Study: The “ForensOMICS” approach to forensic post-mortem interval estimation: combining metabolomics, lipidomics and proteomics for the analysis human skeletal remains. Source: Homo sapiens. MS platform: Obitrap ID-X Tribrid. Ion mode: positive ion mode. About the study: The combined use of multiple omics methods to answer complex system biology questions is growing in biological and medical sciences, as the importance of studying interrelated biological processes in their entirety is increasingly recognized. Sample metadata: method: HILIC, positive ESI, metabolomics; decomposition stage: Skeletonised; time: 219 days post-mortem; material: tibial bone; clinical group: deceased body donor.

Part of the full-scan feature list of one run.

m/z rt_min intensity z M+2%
685.644 7.24 4.3e4 - -
527.714 7.24 3.8e4 - -
923.636 7.24 3.6e4 - -
687.638 7.25 1.7e5 1 -
184.042 7.25 5.5e4 - -
118.097 7.27 2.9e5 - -
916.566 7.27 4.5e4 - -
118.086 7.28 2.6e5 - -
181.025 7.28 1.7e5 - -
173.461 7.28 1.6e5 - -
697.438 7.28 9.8e4 - -
713.312 7.28 6.8e4 - -
183.023 7.28 6.7e4 - -
183.123 7.28 6.3e4 - -
166.097 7.28 5.2e4 - -
702.502 7.28 4.9e4 - -
651.119 7.28 4.9e4 - -
137.045 7.28 4.8e4 - -
666.470 7.28 4.8e4 2 -
168.112 7.28 4.2e4 - -
725.017 7.28 4.0e4 - -
636.465 7.28 3.8e4 2 -
675.673 7.29 4.3e4 - -
534.386 7.29 4.0e4 - -
158.117 7.29 3.8e4 - -
680.486 7.30 6.5e4 2 -
664.416 7.30 4.9e4 - -
680.802 7.30 4.8e4 - -
150.077 7.30 4.6e4 - -
169.108 7.30 4.5e4 - -
636.444 7.30 4.3e4 - -
481.260 7.30 4.2e4 - -
790.554 7.30 3.9e4 - -
538.798 7.30 3.8e4 - -
137.082 7.31 5.5e4 - -
473.798 7.31 4.3e4 - -
636.703 7.31 3.8e4 - -
717.521 7.31 5.7e4 - -
656.302 7.31 5.3e4 - -
828.515 7.31 3.9e4 - -
725.079 7.31 3.7e4 - -
521.771 7.32 2.7e5 - -
143.958 7.32 1.1e5 - -
140.995 7.32 1.0e5 - -
924.139 7.32 7.2e4 - -
519.775 7.32 6.7e4 - -
280.867 7.32 6.6e4 - -
622.394 7.32 6.0e4 - -
588.721 7.32 5.7e4 - -
141.983 7.32 5.7e4 - -
695.546 7.32 3.9e4 - -
236.938 7.32 3.8e4 - -
568.715 7.33 8.6e4 - -
496.814 7.33 7.4e4 - -
117.078 7.33 3.6e4 - -
184.985 7.34 2.1e5 - -
550.249 7.34 1.8e5 1 -
136.050 7.34 1.1e5 - -
212.150 7.35 2.1e5 - -
638.698 7.35 1.1e5 - -
186.980 7.35 8.9e4 - -
479.642 7.35 4.0e4 - -
522.773 7.35 3.6e4 - -
141.076 7.36 1.6e5 - -
173.103 7.36 5.5e4 - -
700.554 7.38 8.2e4 - -
173.463 7.38 7.3e4 - -
115.086 7.39 1.5e5 - -
329.148 7.39 5.0e4 - -
583.408 7.39 3.7e4 - -
139.987 7.40 1.2e5 - -
488.821 7.40 7.4e4 - -
301.887 7.40 6.6e4 - -
785.489 7.40 4.5e4 - -
510.825 7.40 4.2e4 - -
161.969 7.40 3.9e4 - -
154.097 7.41 1.0e5 - -
145.954 7.41 4.8e4 - -
346.276 7.41 3.9e4 - -
483.877 7.41 3.7e4 - -
198.123 7.42 6.7e4 - -
173.460 7.43 1.1e5 - -
189.069 7.43 1.0e5 - -
142.086 7.43 4.7e4 - -
589.758 7.45 5.1e4 - -
304.885 7.45 4.5e4 - -
138.066 7.45 3.6e4 - -
597.045 7.46 3.7e4 - -
143.117 7.48 5.4e4 - -
384.187 7.49 1.4e5 1 -
582.290 7.49 5.0e4 - -
685.763 7.49 4.4e4 - -
661.194 7.49 4.1e4 - -
607.762 7.49 4.0e4 - -
583.743 7.49 3.8e4 - -
159.123 7.50 1.2e5 - -
708.510 7.51 6.6e4 - -
429.245 7.51 6.2e4 - -
200.139 7.51 6.0e4 - -
568.399 7.51 6.0e4 - -
